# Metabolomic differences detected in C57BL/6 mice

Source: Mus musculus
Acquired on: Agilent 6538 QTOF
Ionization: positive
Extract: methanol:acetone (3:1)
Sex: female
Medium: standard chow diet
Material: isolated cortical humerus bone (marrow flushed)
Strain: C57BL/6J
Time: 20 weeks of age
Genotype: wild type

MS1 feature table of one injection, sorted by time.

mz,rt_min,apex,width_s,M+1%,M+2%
609.244,3.39,8.1e3,10,37,-
572.325,3.39,6.0e3,7,-,-
661.256,3.39,4.4e3,10,-,-
558.301,3.39,3.8e3,18,53,-
188.031,3.39,3.6e3,8,-,-
178.154,3.39,3.5e3,45,-,-
540.878,3.39,3.4e3,20,-,-
503.297,3.39,3.4e3,8,-,-
559.304,3.39,2.7e3,16,-,-
561.288,3.39,2.1e3,11,-,-
277.083,3.39,2.1e3,10,-,-
709.819,3.39,1.9e3,14,-,-
625.854,3.39,1.9e3,16,-,-
462.862,3.39,1.8e3,10,-,-
802.797,3.39,1.6e3,8,-,-
871.801,3.39,1.5e3,10,-,-
190.155,3.39,1.4e3,7,-,-
572.333,3.41,8.3e3,11,84,-
420.882,3.41,4.2e3,18,-,-
464.030,3.41,4.2e3,5,-,-
264.024,3.41,3.9e3,5,-,-
488.867,3.41,3.7e3,16,-,-
127.118,3.41,3.7e3,19,-,-
344.029,3.41,3.7e3,8,-,-
246.092,3.41,3.1e3,8,-,-
597.328,3.41,2.8e3,15,-,-
342.070,3.41,2.8e3,26,-,-
773.498,3.41,2.6e3,20,-,-
628.895,3.41,2.3e3,19,-,-
334.109,3.41,1.9e3,7,-,-
189.134,3.41,1.9e3,23,-,-
186.143,3.41,1.8e3,7,-,-
576.317,3.41,1.8e3,12,-,-
259.108,3.41,1.7e3,10,-,-
844.776,3.41,1.6e3,10,-,-
749.497,3.41,1.4e3,14,-,-
912.770,3.41,1.4e3,11,-,-
164.139,3.43,7.9e3,37,-,-
176.141,3.43,7.6e3,23,-,-
588.841,3.43,7.4e3,16,54,-
172.130,3.43,5.8e3,23,-,-
620.402,3.43,5.5e3,20,78,-
352.890,3.43,4.6e3,23,-,-
797.495,3.43,1.8e3,18,-,-
218.915,3.45,9.5e3,5,-,-
583.243,3.45,8.6e3,7,-,-
1065.642,3.45,4.6e3,5,44,-
178.117,3.45,4.0e3,18,-,-
182.150,3.45,4.0e3,10,-,-
642.415,3.45,3.5e3,8,68,-
769.470,3.45,3.3e3,15,-,-
163.130,3.45,2.7e3,5,-,-
606.389,3.45,2.7e3,14,-,-
771.478,3.45,2.5e3,19,-,-
340.278,3.45,2.0e3,27,-,-
1109.667,3.45,2.0e3,11,-,-
453.157,3.48,7.9e3,16,-,-
208.886,3.48,7.8e3,7,-,-
264.850,3.48,7.6e3,7,-,-
266.846,3.48,7.2e3,7,-,-
196.860,3.48,6.9e3,5,-,-
132.099,3.48,5.3e3,10,-,-
442.712,3.48,4.0e3,10,-,-
314.773,3.48,3.1e3,8,-,-
140.899,3.48,2.9e3,10,-,-
795.483,3.48,1.3e3,5,-,-
258.812,3.50,7.1e3,7,-,-
138.904,3.50,5.6e3,7,-,-
440.717,3.50,4.3e3,7,-,-
180.133,3.50,4.2e3,8,-,-
632.563,3.50,3.5e3,11,-,-
408.763,3.50,3.4e3,5,-,-
690.522,3.50,3.4e3,15,-,-
498.674,3.50,3.3e3,11,-,-
280.824,3.50,2.3e3,12,-,-
758.502,3.50,2.3e3,10,-,-
158.092,3.50,2.3e3,19,-,-
828.492,3.50,1.5e3,14,-,-
116.102,3.52,8.3e3,16,-,-
222.864,3.52,5.5e3,12,-,-
175.150,3.52,5.2e3,11,-,-
262.196,3.52,4.8e3,8,-,-
456.695,3.52,3.3e3,10,-,-
398.735,3.52,3.3e3,11,-,-
514.651,3.52,3.2e3,8,-,-
274.790,3.52,3.2e3,8,-,-
516.649,3.52,3.1e3,10,-,-
388.708,3.52,2.8e3,10,-,-
168.133,3.52,2.8e3,10,-,-
458.689,3.52,2.7e3,11,-,-
396.737,3.52,2.6e3,8,-,-
572.608,3.52,2.5e3,16,-,-
822.417,3.52,2.5e3,8,-,-
806.438,3.52,2.3e3,8,-,-
214.833,3.52,2.3e3,11,-,-
340.779,3.52,1.9e3,14,-,-
542.651,3.52,1.7e3,5,-,-
312.777,3.52,1.5e3,5,-,-
492.642,3.52,1.5e3,8,-,-
107.070,3.55,7.8e3,16,-,-
270.792,3.55,5.0e3,10,-,-
448.660,3.55,3.2e3,11,-,-
322.046,3.55,3.0e3,8,-,-
522.594,3.55,3.0e3,12,-,-
716.525,3.55,2.6e3,10,-,-
606.560,3.55,2.6e3,8,-,-
708.495,3.55,2.3e3,10,-,-
658.567,3.55,2.2e3,15,-,-
576.601,3.55,2.2e3,10,-,-
732.504,3.55,2.2e3,5,-,-
688.522,3.55,2.0e3,8,-,-
772.483,3.55,2.0e3,11,-,-
944.406,3.55,2.0e3,5,-,-
672.545,3.55,1.7e3,8,-,-
952.349,3.55,1.6e3,7,-,-
860.440,3.55,1.4e3,11,-,-
922.349,3.55,1.3e3,11,-,-
101.058,3.57,6.2e3,15,-,-
272.793,3.57,6.1e3,11,-,-
414.712,3.57,4.1e3,14,-,-
224.862,3.57,3.6e3,12,-,-
816.374,3.57,3.5e3,8,-,-
650.533,3.57,3.2e3,12,-,-
664.516,3.57,3.1e3,11,-,-
406.677,3.57,3.0e3,12,-,-
416.704,3.57,3.0e3,10,-,-
532.620,3.57,3.0e3,8,-,-
812.384,3.57,3.0e3,5,-,-
814.378,3.57,2.9e3,8,-,-
530.623,3.57,2.9e3,12,-,-
212.835,3.57,2.7e3,11,-,-
840.386,3.57,2.7e3,8,-,-
790.459,3.57,2.4e3,18,-,-
474.661,3.57,2.3e3,15,-,-
646.538,3.57,2.3e3,11,-,-
692.516,3.57,2.3e3,11,-,-
792.455,3.57,2.3e3,11,-,-
534.620,3.57,2.2e3,10,-,-
472.663,3.57,2.2e3,16,-,-
696.466,3.57,2.1e3,12,-,-
662.518,3.57,2.0e3,10,-,-
834.435,3.57,2.0e3,14,-,-
1126.219,3.57,1.9e3,14,-,-
778.429,3.57,1.8e3,10,-,-
948.350,3.57,1.8e3,14,-,-
524.592,3.57,1.7e3,8,-,-
924.344,3.57,1.7e3,12,-,-
1010.305,3.57,1.6e3,10,-,-
960.291,3.57,1.6e3,7,-,-
1110.246,3.57,1.5e3,8,-,-
908.367,3.57,1.4e3,18,-,-
926.341,3.57,1.4e3,11,-,-
420.654,3.59,4.0e3,15,-,-
462.638,3.59,3.3e3,12,-,-
404.681,3.59,3.2e3,12,-,-
430.685,3.59,3.2e3,20,-,-
464.637,3.59,3.1e3,12,-,-
680.488,3.59,3.0e3,10,-,-
706.497,3.59,3.0e3,10,-,-
580.550,3.59,2.8e3,11,-,-
798.399,3.59,2.8e3,10,-,-
764.452,3.59,2.6e3,15,-,-
856.361,3.59,2.4e3,15,-,-
838.381,3.59,2.4e3,12,-,-
796.405,3.59,2.4e3,14,-,-
412.710,3.59,2.3e3,11,-,-
608.549,3.59,2.3e3,12,-,-
858.358,3.59,2.3e3,10,-,-
842.374,3.59,2.2e3,10,-,-
854.361,3.59,2.2e3,12,-,-
504.617,3.59,2.2e3,18,-,-
654.486,3.59,2.1e3,11,-,-
850.410,3.59,2.1e3,15,-,-
637.295,3.59,2.1e3,11,-,-
756.416,3.59,2.1e3,11,-,-
780.430,3.59,2.1e3,12,-,-
704.501,3.59,2.0e3,5,-,-
620.532,3.59,2.0e3,12,-,-
588.580,3.59,2.0e3,12,-,-
282.821,3.59,2.0e3,12,-,-
466.634,3.59,2.0e3,8,-,-
836.385,3.59,1.9e3,7,-,-
546.604,3.59,1.9e3,11,-,-
870.333,3.59,1.9e3,10,-,-
402.682,3.59,1.8e3,11,-,-
982.303,3.59,1.8e3,14,-,-
1026.282,3.59,1.6e3,8,-,-
934.375,3.59,1.6e3,15,-,-
762.453,3.59,1.6e3,15,-,-
718.518,3.59,1.5e3,12,-,-
976.357,3.59,1.5e3,18,-,-
996.280,3.59,1.4e3,8,-,-
1018.247,3.59,1.4e3,8,-,-
940.327,3.59,1.4e3,10,-,-
1174.149,3.59,1.4e3,8,-,-
288.765,3.61,6.6e3,15,-,-
627.265,3.61,5.8e3,12,38,44
286.765,3.61,5.3e3,14,-,-
302.741,3.61,4.7e3,18,-,-
830.355,3.61,4.0e3,7,-,-
290.760,3.61,4.0e3,15,-,-
152.115,3.61,3.7e3,5,-,-
846.330,3.61,2.8e3,14,-,-
548.598,3.61,2.7e3,14,-,-
638.507,3.61,2.7e3,10,-,-
562.574,3.61,2.7e3,15,-,-
722.467,3.61,2.6e3,14,-,-
872.334,3.61,2.5e3,10,-,-
538.568,3.61,2.5e3,11,-,-
604.557,3.61,2.4e3,14,-,-
874.326,3.61,2.4e3,8,-,-
714.441,3.61,2.4e3,7,-,-
596.521,3.61,2.2e3,8,-,-
592.577,3.61,2.2e3,12,-,-
864.297,3.61,2.1e3,7,-,-
612.502,3.61,2.1e3,7,-,-
496.579,3.61,2.1e3,12,-,-
754.418,3.61,2.1e3,14,-,-
564.572,3.61,2.0e3,12,-,-
980.306,3.61,1.9e3,7,-,-
712.444,3.61,1.9e3,7,-,-
482.605,3.61,1.9e3,11,-,-
882.362,3.61,1.9e3,12,-,-
610.498,3.61,1.5e3,7,-,-
904.280,3.61,1.4e3,8,-,-
1060.229,3.61,1.4e3,8,-,-
1116.188,3.61,1.4e3,11,-,-
306.736,3.64,5.9e3,14,-,-
478.610,3.64,2.9e3,10,-,-
844.331,3.64,2.8e3,11,-,-
848.324,3.64,2.7e3,10,-,-
480.613,3.64,2.6e3,11,-,-
436.631,3.64,2.6e3,12,-,-
828.352,3.64,2.5e3,11,-,-
656.480,3.64,2.2e3,7,-,-
198.086,3.64,2.2e3,8,-,-
554.544,3.64,2.1e3,11,-,-
536.568,3.64,2.1e3,11,-,-
866.387,3.64,2.0e3,10,-,-
678.493,3.64,1.9e3,11,-,-
624.524,3.64,1.8e3,11,-,-
298.791,3.64,1.7e3,25,-,-
540.563,3.64,1.6e3,10,-,-
972.268,3.64,1.5e3,5,-,-
868.386,3.64,1.4e3,14,-,-
1006.220,3.64,1.4e3,7,-,-
116.887,3.66,1.1e4,26,-,-
304.735,3.66,6.8e3,19,-,-
1125.638,3.66,4.2e3,11,60,-
643.235,3.66,3.4e3,11,-,-
446.658,3.66,3.4e3,15,-,-
862.303,3.66,2.6e3,14,-,-
860.304,3.66,2.1e3,5,-,-
552.539,3.66,2.0e3,8,-,-
888.306,3.66,1.9e3,11,-,-
428.681,3.66,1.8e3,19,-,-
645.239,3.66,1.8e3,5,-,-
763.462,3.66,1.8e3,14,-,-
878.277,3.66,1.8e3,8,-,-
228.807,3.66,1.7e3,15,-,-
365.100,3.66,1.7e3,26,-,-
308.731,3.66,1.6e3,11,-,-
574.599,3.66,1.5e3,15,-,-
694.466,3.66,1.5e3,7,-,-
650.426,3.68,5.9e3,8,38,-
161.132,3.68,5.4e3,19,-,-
320.712,3.68,3.7e3,15,-,-
244.785,3.68,3.6e3,14,-,-
170.850,3.68,3.0e3,19,-,-
172.847,3.68,2.9e3,16,-,-
422.653,3.68,2.9e3,12,-,-
322.708,3.68,2.8e3,16,-,-
452.602,3.68,1.8e3,11,-,-
806.428,3.68,1.6e3,8,-,-
898.328,3.68,1.4e3,10,-,-
146.115,3.70,4.8e3,22,-,-
246.780,3.70,3.8e3,20,-,-
438.624,3.70,2.3e3,12,-,-
322.053,3.70,2.3e3,22,-,-
725.499,3.70,1.7e3,15,-,-
230.805,3.70,1.7e3,12,-,-
318.716,3.73,2.3e3,14,-,-
456.688,3.73,1.8e3,16,-,-
254.810,3.75,6.6e3,18,-,-
246.070,3.75,1.8e3,11,-,-
444.661,3.75,1.5e3,11,-,-
210.013,3.75,1.4e3,7,-,-
188.031,3.77,5.2e3,14,-,-
225.985,3.77,2.7e3,11,-,-
174.015,3.77,1.9e3,19,-,-
342.000,3.79,1.8e3,12,-,-
498.666,3.79,1.6e3,11,-,-
244.779,3.82,2.4e3,10,-,-
424.737,3.82,2.1e3,26,-,-
422.739,3.82,1.5e3,10,-,-
265.207,3.82,1.5e3,10,-,-
596.325,3.84,1.1e4,10,69,-
604.318,3.84,6.4e3,8,66,-
103.036,3.84,6.2e3,12,-,-
588.343,3.84,6.1e3,11,-,-
1169.665,3.84,5.1e3,14,69,43
152.055,3.84,4.8e3,14,-,-
256.807,3.84,4.8e3,18,-,-
594.340,3.84,3.9e3,15,82,-
694.448,3.84,3.7e3,11,-,-
340.002,3.84,3.4e3,18,-,-
1165.694,3.84,2.1e3,12,74,-
775.366,3.84,1.6e3,12,-,-
1153.691,3.84,1.6e3,11,-,-
586.851,3.84,1.4e3,10,-,-
671.292,3.86,4.1e3,11,35,-
602.328,3.86,3.7e3,8,52,-
234.891,3.86,3.1e3,15,-,-
140.045,3.86,2.4e3,27,-,-
324.028,3.86,2.3e3,18,-,-
288.050,3.86,1.9e3,12,-,-
566.656,3.86,1.5e3,15,-,-
382.752,3.86,1.4e3,11,-,-
184.089,3.89,9.5e3,19,-,-
318.157,3.89,6.2e3,11,43,-
250.075,3.89,3.9e3,25,-,-
240.834,3.89,3.3e3,27,-,-
440.710,3.89,2.2e3,15,-,-
434.765,3.89,2.1e3,20,-,-
682.321,3.89,1.8e3,7,-,-
251.132,3.89,1.6e3,15,-,-
344.029,3.89,1.5e3,10,-,-
285.047,3.89,1.4e3,10,-,-
680.406,3.89,1.4e3,14,-,-
158.092,3.89,1.3e3,12,-,-
229.149,3.91,9.7e3,30,-,-
248.866,3.91,7.3e3,12,-,-
122.923,3.91,7.2e3,19,-,-
232.891,3.91,6.8e3,16,-,-
687.263,3.91,4.5e3,11,29,47
697.292,3.91,4.5e3,10,46,-
238.836,3.91,3.4e3,29,-,-
266.840,3.91,2.6e3,20,-,-
258.896,3.91,2.3e3,7,-,-
296.062,3.91,2.3e3,14,-,-
448.741,3.91,2.0e3,11,-,-
106.948,3.91,1.8e3,23,-,-
328.053,3.91,1.8e3,10,-,-
280.084,3.91,1.7e3,14,-,-
466.716,3.91,1.4e3,10,-,-
264.839,3.93,6.9e3,14,-,-
126.062,3.93,3.9e3,11,-,-
250.862,3.93,3.5e3,14,-,-
248.142,3.93,3.3e3,12,-,-
242.922,3.93,2.4e3,11,-,-
282.271,3.93,1.8e3,8,-,-
450.739,3.93,1.7e3,12,-,-
193.120,3.95,5.2e3,25,-,-
226.152,3.95,4.7e3,105,-,-
292.208,3.95,1.4e3,14,-,-
137.106,4.00,1.0e4,18,-,-
626.324,4.00,6.6e3,15,62,-
616.355,4.00,4.6e3,12,79,-
194.010,4.00,3.9e3,7,-,-
185.162,4.00,1.8e3,12,-,-
653.330,4.00,1.6e3,7,-,-
296.289,4.00,1.5e3,18,-,-
610.352,4.02,6.8e3,14,83,-
323.033,4.02,6.7e3,5,-,-
115.048,4.02,4.8e3,12,-,-
1213.690,4.02,4.4e3,12,81,41
486.003,4.02,4.3e3,11,-,-
624.341,4.02,3.0e3,11,78,-
208.112,4.02,2.2e3,23,-,-
669.302,4.02,2.1e3,8,-,-
1197.714,4.02,1.5e3,7,-,-
448.048,4.04,9.8e3,10,-,-
397.139,4.04,5.3e3,18,-,-
285.124,4.04,4.5e3,8,-,-
470.028,4.04,2.9e3,14,-,-
426.064,4.07,1.0e4,10,-,-
698.073,4.07,4.7e3,8,-,-
823.085,4.07,4.0e3,8,-,-
573.057,4.07,3.6e3,10,-,-
551.077,4.07,3.5e3,10,-,-
375.156,4.07,2.6e3,5,-,-
257.086,4.07,2.4e3,5,-,-
932.893,4.07,2.2e3,19,-,-
862.989,4.07,2.1e3,8,-,-
1115.845,4.07,2.1e3,11,-,-
1209.722,4.07,2.1e3,8,-,-
1028.808,4.07,2.0e3,25,-,-
641.111,4.07,2.0e3,22,-,-
538.075,4.07,2.0e3,27,-,-
1224.889,4.07,1.9e3,8,-,-
939.903,4.07,1.9e3,10,-,-
1157.834,4.07,1.6e3,23,-,-
863.414,4.07,1.6e3,10,-,-
886.939,4.07,1.6e3,7,-,-
1000.918,4.07,1.4e3,8,-,-
545.019,4.09,1.1e4,8,-,-
854.987,4.09,1.0e4,8,30,42
310.971,4.09,8.3e3,11,-,-
529.094,4.09,8.0e3,8,-,-
839.016,4.09,8.0e3,7,-,-
